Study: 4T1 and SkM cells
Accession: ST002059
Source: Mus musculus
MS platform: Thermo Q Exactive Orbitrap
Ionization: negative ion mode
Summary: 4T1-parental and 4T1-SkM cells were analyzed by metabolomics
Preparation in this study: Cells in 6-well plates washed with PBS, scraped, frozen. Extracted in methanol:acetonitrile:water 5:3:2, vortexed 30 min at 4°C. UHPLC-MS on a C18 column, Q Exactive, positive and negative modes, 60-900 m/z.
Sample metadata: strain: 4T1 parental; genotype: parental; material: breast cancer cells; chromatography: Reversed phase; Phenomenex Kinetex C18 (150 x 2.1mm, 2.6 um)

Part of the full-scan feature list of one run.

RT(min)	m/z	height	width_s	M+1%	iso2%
3.57	165.077	7.3e3	6	-	-
3.57	98.035	6.9e3	13	-	-
3.57	106.003	6.8e3	4	-	-
3.57	178.061	6.7e3	10	-	-
3.57	139.014	6.5e3	24	-	-
3.57	67.029	6.3e3	13	-	-
3.57	115.014	6.0e3	5	-	-
3.57	226.084	5.7e3	13	-	-
3.57	152.045	5.3e3	8	-	-
3.57	137.046	5.2e3	13	-	-
3.57	140.045	5.1e3	3	-	-
3.57	204.088	4.9e3	4	-	-
3.57	287.080	4.0e3	4	-	-
3.60	618.485	8.0e3	21	-	-
3.60	765.556	4.6e3	4	-	-
3.60	267.233	4.5e3	11	-	-
3.60	401.141	3.8e3	4	-	-
3.60	116.891	3.6e3	2	-	-
3.60	462.352	3.0e3	6	-	-
3.61	313.115	4.1e3	11	-	-
3.61	116.962	3.5e3	10	-	-
3.62	248.080	8.2e4	2	22	-
3.62	305.198	5.0e4	21	13	-
3.62	301.096	6.0e3	19	-	-
3.62	165.040	5.4e3	16	-	-
3.62	570.331	4.8e3	19	-	-
3.62	179.056	3.9e3	7	-	-
3.62	175.079	3.8e3	3	-	-
3.62	523.378	3.5e3	3	-	-
3.63	511.358	8.6e4	44	37	-
3.63	510.365	7.6e4	43	-	-
3.63	701.595	5.8e4	21	56	-
3.63	677.550	5.0e4	21	50	-
3.63	343.171	2.9e4	21	17	-
3.63	617.483	1.7e4	21	-	-
3.63	393.296	1.4e4	37	-	-
3.63	445.239	1.1e4	23	-	-
3.63	653.460	1.0e4	14	-	-
3.63	655.457	5.7e3	23	-	-
3.63	297.280	5.5e3	3	-	-
3.63	99.007	3.7e3	5	-	-
3.63	748.522	3.5e3	9	-	-
3.63	184.937	3.4e3	5	-	-
3.63	393.278	3.0e3	4	-	-
3.64	99.924	2.2e4	7	-	-
3.64	755.527	7.2e3	22	56	-
3.64	759.510	5.9e3	10	-	-
3.64	669.299	4.7e3	11	-	-
3.65	223.020	1.4e4	17	-	-
3.65	80.000	7.8e3	5	-	-
3.65	387.294	7.4e3	17	-	-
3.65	168.980	4.8e3	10	-	-
3.65	595.422	4.1e3	38	-	-
3.65	109.003	4.0e3	5	-	-
3.65	228.205	3.3e3	13	-	-
3.65	305.023	3.2e3	6	-	-
3.65	381.260	3.0e3	6	-	-
3.66	679.548	2.1e4	21	49	-
3.66	569.329	1.0e4	21	-	-
3.66	197.076	9.5e3	17	-	-
3.66	160.937	6.6e3	11	-	-
3.66	654.462	5.5e3	19	-	-
3.66	110.898	4.7e3	5	-	-
3.66	778.560	4.5e3	13	-	-
3.66	761.561	4.4e3	5	-	-
3.66	198.975	3.5e3	9	-	-
3.66	341.174	7.8e4	30	17	-
3.66	593.373	2.9e4	48	44	18
3.66	425.185	1.5e4	20	-	-
3.66	703.599	1.1e4	19	-	-
3.66	337.236	5.6e3	10	-	-
3.66	641.571	5.3e3	20	-	-
3.66	437.304	5.0e3	19	-	-
3.66	592.323	4.2e3	7	-	-
3.66	445.372	3.8e3	5	-	-
3.67	141.019	3.5e4	3	-	-
3.67	117.019	1.9e4	4	-	-
3.67	130.027	1.6e4	5	-	-
3.67	123.030	9.2e3	5	-	-
3.67	164.046	6.9e3	15	-	-
3.67	187.006	5.8e3	8	-	-
3.67	166.015	5.4e3	5	-	-
3.67	238.084	4.9e3	4	-	-
3.67	131.011	4.7e3	3	-	-
3.67	760.513	4.1e3	4	-	-
3.68	461.349	9.3e3	30	-	-
3.68	223.125	5.2e3	8	-	-
3.68	757.526	5.2e3	11	-	-
3.68	189.058	3.5e3	4	-	-
3.69	701.540	6.2e3	19	-	-
3.69	116.892	4.6e3	8	-	-
3.70	379.253	5.7e3	9	-	-
3.71	125.899	1.3e4	8	-	-
3.71	367.215	7.6e3	46	-	-
3.71	153.021	4.8e3	20	-	-
3.71	229.067	3.9e3	5	-	-
3.72	403.289	9.0e3	21	-	-
3.72	306.201	7.2e3	2	-	-
3.72	297.120	6.1e3	38	-	-
3.72	361.278	5.0e3	19	-	-
3.72	677.449	4.6e3	10	-	-
3.72	366.222	2.6e4	44	-	-
3.72	365.164	1.3e4	21	-	-
3.72	451.325	1.0e4	2	-	-
3.72	547.422	8.3e3	13	-	-
3.72	329.288	5.7e3	3	-	-
3.72	585.529	5.0e3	4	-	-
3.72	561.438	4.9e3	19	-	-
3.72	426.187	4.4e3	10	-	-
3.72	369.258	4.3e3	5	-	-
3.72	301.238	3.7e3	2	-	-
3.72	307.194	3.4e3	3	-	-
3.73	248.080	4.2e4	3	-	-
3.73	161.099	7.4e3	13	-	-
3.73	108.901	7.3e3	48	-	-
3.73	233.154	5.3e3	11	-	-
3.74	216.853	9.3e4	9	-	-
3.74	256.846	2.4e4	10	-	-
3.74	107.922	1.0e4	1	-	-
3.74	214.859	1.0e4	5	-	-
3.74	591.321	9.0e3	11	-	-
3.74	297.280	8.3e3	2	-	-
3.74	407.265	6.4e3	36	-	-
3.74	525.201	5.1e3	9	-	-
3.75	687.579	3.9e4	11	63	21
3.75	146.045	3.2e4	2	-	-
3.75	453.271	2.8e4	4	27	-
3.75	164.034	2.5e4	3	-	-
3.75	201.087	2.0e4	2	-	-
3.75	223.798	1.9e4	5	-	-
3.75	579.358	1.9e4	12	-	-
3.75	154.050	1.8e4	5	-	-
3.75	221.800	1.5e4	3	-	-
3.75	154.965	1.5e4	4	-	-
3.75	411.170	1.3e4	3	-	-
3.75	211.001	1.2e4	2	-	-
3.75	152.985	1.1e4	2	-	-
3.75	112.014	1.0e4	4	-	-
3.75	747.517	9.7e3	3	-	-
3.75	139.014	8.2e3	3	-	-
3.75	95.951	8.2e3	5	-	-
3.75	876.507	7.4e3	2	-	-
3.75	79.956	5.2e3	4	-	-
3.76	275.055	1.0e5	16	-	-
3.76	94.924	1.0e5	4	-	-
3.76	130.956	9.7e4	2	-	-
3.76	170.045	9.5e4	2	-	-
3.76	174.886	6.9e4	11	-	-
3.76	832.608	6.3e4	3	47	-
3.76	830.592	4.9e4	2	41	-
3.76	778.562	4.0e4	3	60	19
3.76	174.040	3.9e4	4	-	-
3.76	387.115	3.9e4	1	-	-
3.76	277.051	3.7e4	15	-	-
3.76	173.056	3.6e4	2	-	-
3.76	794.548	2.8e4	3	51	33
3.76	176.883	2.7e4	4	-	-
3.76	341.109	2.6e4	2	-	-
3.76	161.913	2.4e4	3	-	-
3.76	102.018	2.3e4	2	-	-
3.76	216.062	2.0e4	2	-	-
3.76	130.050	1.9e4	2	-	-
3.76	96.921	1.6e4	3	-	-
3.76	201.076	1.6e4	3	-	-
3.76	126.055	1.3e4	4	-	-
3.76	185.056	1.2e4	1	-	-
3.76	166.022	1.2e4	10	-	-
3.76	189.058	1.1e4	8	-	-
3.76	219.087	1.1e4	2	-	-
3.76	225.795	9.6e3	5	-	-
3.76	856.607	8.5e3	2	-	-
3.76	283.104	8.4e3	2	-	-
3.76	822.578	8.2e3	2	-	-
3.77	210.931	5.6e4	3	-	-
3.77	846.623	5.5e4	3	50	-
3.77	286.912	4.3e4	2	-	-
3.77	232.924	4.2e4	4	-	-
3.77	844.608	4.0e4	3	56	-
3.77	184.915	3.7e4	3	-	-
3.77	792.577	3.5e4	3	44	-
3.77	144.065	2.6e4	7	-	-
3.77	401.130	2.3e4	2	-	-
3.77	218.963	2.3e4	2	-	-
3.77	215.032	2.0e4	2	-	-
3.77	217.046	1.3e4	3	-	-
3.77	870.623	1.2e4	2	-	-
3.77	857.675	1.2e4	2	-	-
3.77	859.690	1.1e4	2	-	-
3.77	104.953	1.0e5	2	-	-
3.77	262.976	9.4e4	1	-	-
3.77	157.011	9.1e4	2	-	-
3.77	180.973	5.8e4	3	-	-
3.77	129.975	3.7e4	1	-	-
3.77	145.923	3.5e4	2	-	-
3.77	248.960	3.4e4	1	-	-
3.77	137.023	3.4e4	4	-	-
3.77	201.113	3.2e4	3	-	-
3.77	119.946	3.1e4	3	-	-
3.77	101.932	3.1e4	2	-	-
3.77	128.958	3.0e4	2	-	-
